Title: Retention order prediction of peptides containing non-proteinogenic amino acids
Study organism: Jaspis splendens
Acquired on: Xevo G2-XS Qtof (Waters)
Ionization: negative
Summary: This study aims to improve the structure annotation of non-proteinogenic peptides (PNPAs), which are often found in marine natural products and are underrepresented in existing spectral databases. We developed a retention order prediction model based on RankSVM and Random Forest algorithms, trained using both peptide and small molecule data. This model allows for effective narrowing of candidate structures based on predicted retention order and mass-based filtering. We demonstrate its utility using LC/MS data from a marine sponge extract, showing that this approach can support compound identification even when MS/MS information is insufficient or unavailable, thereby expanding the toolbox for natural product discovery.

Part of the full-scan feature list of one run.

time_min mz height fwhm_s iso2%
6.07 757.417 3.6e2 3 21
6.07 177.057 5.9e2 2 -
6.08 337.897 4.2e2 3 -
6.08 187.135 3.2e2 1 -
6.08 116.937 2.8e2 0 -
6.08 255.068 4.8e2 1 -
6.08 219.849 4.0e2 1 -
6.09 185.118 3.0e2 0 -
6.09 339.897 3.6e2 1 -
6.09 219.845 2.8e2 1 -
6.09 171.102 2.7e2 2 -
6.11 301.037 6.2e2 3 -
6.11 665.122 3.0e2 1 -
6.12 116.925 4.2e2 1 -
6.12 219.850 3.0e2 1 -
6.14 187.132 2.8e2 1 -
6.15 199.133 3.5e2 1 -
6.15 199.137 3.9e2 1 -
6.16 301.037 5.2e2 2 -
6.16 199.815 4.1e2 1 -
6.17 187.137 3.4e2 2 -
6.17 100.933 3.5e2 1 -
6.18 199.807 6.1e2 2 -
6.21 187.133 2.7e2 1 -
6.21 199.804 5.1e2 2 -
6.21 100.932 2.8e2 1 -
6.22 301.037 4.6e2 1 -
6.23 301.033 3.5e2 1 -
6.23 197.819 2.9e2 2 -
6.26 91.004 2.8e2 2 -
6.26 301.041 5.3e2 3 -
6.28 301.031 4.1e2 1 -
6.30 199.134 2.9e2 0 -
6.31 195.808 5.5e2 1 -
6.32 301.042 4.1e2 2 -
6.32 301.035 4.4e2 1 -
6.33 843.494 4.4e2 2 -
6.33 199.808 3.9e2 2 -
6.33 179.037 4.1e2 2 -
6.33 187.133 3.6e2 1 -
6.33 199.137 3.5e2 1 -
6.34 187.137 4.0e2 1 -
6.35 179.034 5.9e2 1 -
6.35 843.476 4.3e2 3 -
6.35 199.802 4.0e2 1 -
6.36 179.032 5.1e2 2 -
6.36 429.934 2.8e2 1 -
6.37 844.479 3.0e2 1 -
6.37 187.135 3.5e2 3 -
6.37 116.931 6.1e2 1 -
6.38 270.084 3.4e2 1 -
6.38 843.486 6.1e2 1 -
6.39 299.034 4.4e2 1 -
6.39 843.479 6.4e2 1 -
6.40 301.037 4.7e2 1 -
6.40 419.921 2.7e2 1 -
6.41 199.807 6.4e2 2 -
6.41 418.903 3.0e2 3 -
6.42 416.909 4.9e2 1 -
6.42 301.032 3.7e2 2 -
6.42 400.999 2.7e2 1 -
6.42 637.022 3.2e2 1 -
6.42 357.001 2.6e2 1 -
6.43 254.059 3.1e2 1 -
6.43 227.070 2.8e2 1 -
6.43 269.092 6.1e2 1 -
6.43 301.040 4.1e2 1 -
6.44 116.934 4.5e2 1 -
6.44 165.016 4.2e2 1 -
6.44 119.052 4.4e2 1 -
6.44 136.013 3.3e2 1 -
6.45 354.992 6.3e2 2 -
6.45 119.049 3.9e2 1 -
6.45 637.019 3.4e2 1 -
6.45 663.121 3.1e2 1 -
6.45 356.990 3.0e2 1 -
6.46 116.930 5.8e2 1 -
6.46 165.020 3.7e2 3 -
6.46 119.052 2.7e2 1 -
6.46 416.911 3.5e2 3 -
6.46 637.010 3.2e2 2 -
6.47 416.926 3.6e2 2 -
6.47 663.094 3.4e2 1 -
6.47 418.905 3.7e2 1 -
6.47 400.996 2.8e2 1 -
6.47 638.011 5.2e2 1 -
6.49 269.078 3.1e2 0 -
6.49 638.012 3.6e2 1 -
6.49 116.935 4.2e2 1 -
6.49 187.135 4.2e2 1 -
6.49 419.902 5.8e2 1 -
6.49 636.008 4.7e2 1 -
6.51 187.133 3.9e2 3 -
6.53 257.076 5.5e2 1 -
6.53 185.119 3.1e2 1 -
6.54 213.152 2.9e2 1 -
6.54 199.803 4.9e2 1 -
6.54 179.842 2.8e2 1 -
6.55 256.089 2.7e2 1 -
6.56 116.926 5.9e2 2 -
6.57 177.844 2.9e2 1 -
6.57 199.808 5.6e2 3 -
6.58 256.081 2.7e2 1 -
6.58 301.034 4.1e2 2 -
6.58 185.117 2.9e2 1 -
6.62 843.494 3.9e2 1 -
6.64 187.135 3.5e2 2 -
6.64 299.024 3.1e2 1 -
6.64 199.135 2.7e2 1 -
6.65 201.148 2.9e2 2 -
6.65 601.079 3.9e2 2 -
6.68 199.805 4.8e2 2 -
6.68 601.055 5.8e2 1 -
6.68 255.063 3.8e2 1 -
6.69 116.935 4.0e2 2 -
6.70 201.152 4.0e2 1 -
6.70 299.044 3.0e2 1 -
6.70 215.165 3.0e2 1 -
6.71 187.135 2.8e2 2 -
6.73 197.826 2.8e2 1 -
6.73 100.937 2.8e2 1 -
6.74 199.807 5.8e2 2 -
6.75 299.020 5.3e2 2 -
6.75 602.078 3.6e2 2 -
6.78 601.085 5.5e2 2 -
6.79 299.018 6.0e2 1 -
6.81 858.496 5.5e2 3 -
6.81 299.021 5.1e2 1 -
6.81 160.847 3.1e2 1 -
6.81 601.060 5.1e2 2 -
6.82 199.135 3.1e2 1 -
6.82 207.837 3.0e2 1 -
6.84 255.069 5.3e2 2 -
6.84 601.077 5.0e2 2 -
6.85 255.073 3.9e2 1 -
6.85 828.478 3.2e2 0 -
6.85 255.065 5.3e2 1 -
6.87 255.067 4.0e2 1 -
6.87 201.150 2.9e2 2 -
6.87 179.844 2.7e2 1 -
6.87 125.879 2.8e2 1 -
6.88 199.805 6.1e2 3 -
6.88 255.072 3.6e2 1 -
6.90 858.502 4.1e2 1 -
6.91 843.483 2.8e2 0 -
6.91 195.820 3.4e2 2 -
6.91 199.802 3.6e2 1 -
6.92 201.149 4.4e2 2 -
6.92 116.930 5.5e2 1 -
6.92 857.517 3.8e2 1 -
6.92 301.045 2.7e2 1 -
6.92 255.070 3.0e2 1 -
6.92 859.494 2.8e2 1 -
6.93 301.035 2.7e2 1 -
6.94 857.509 6.4e2 1 -
6.94 199.802 5.6e2 1 -
6.95 201.149 3.1e2 2 -
6.95 199.812 2.9e2 1 -
6.96 601.065 2.8e2 1 -
6.97 199.806 6.1e2 4 -
6.97 858.483 5.0e2 1 -
6.98 858.495 5.4e2 5 -
6.98 859.517 4.0e2 0 -
7.00 201.150 2.7e2 1 -
7.00 301.040 3.0e2 0 -
7.01 201.151 2.9e2 1 -
7.01 179.848 2.7e2 1 -
7.02 199.813 3.1e2 1 -
7.02 858.505 2.9e2 1 -
7.02 858.486 3.2e2 1 -
7.02 857.505 6.1e2 1 -
7.03 116.933 4.7e2 1 -
7.03 325.191 3.5e2 0 -
7.04 199.802 5.6e2 1 -
7.04 265.157 2.7e2 1 -
7.05 201.150 3.2e2 1 -
7.05 827.499 4.7e2 1 -
7.06 201.146 3.9e2 1 -
7.06 215.163 2.7e2 1 -
7.06 399.927 4.4e2 0 -
7.07 399.914 5.9e2 1 -
7.07 199.131 2.8e2 1 -
7.08 255.070 3.2e2 1 -
7.08 199.804 6.6e2 1 -
7.09 197.819 5.8e2 1 -
7.09 857.496 2.8e2 1 -
7.09 403.910 2.7e2 1 -
7.10 162.836 2.8e2 2 -
7.10 160.844 3.4e2 1 -
7.11 857.490 3.4e2 1 -
7.11 827.491 5.1e2 3 -
7.11 100.932 3.3e2 1 -
7.11 403.920 3.9e2 1 -
7.11 240.072 3.3e2 1 -
7.11 485.286 2.6e2 1 -
7.11 857.509 2.8e2 1 -
7.12 301.038 2.8e2 0 -
7.12 828.493 3.1e2 1 -
7.12 255.077 2.7e2 1 -
7.12 604.009 2.8e2 2 -
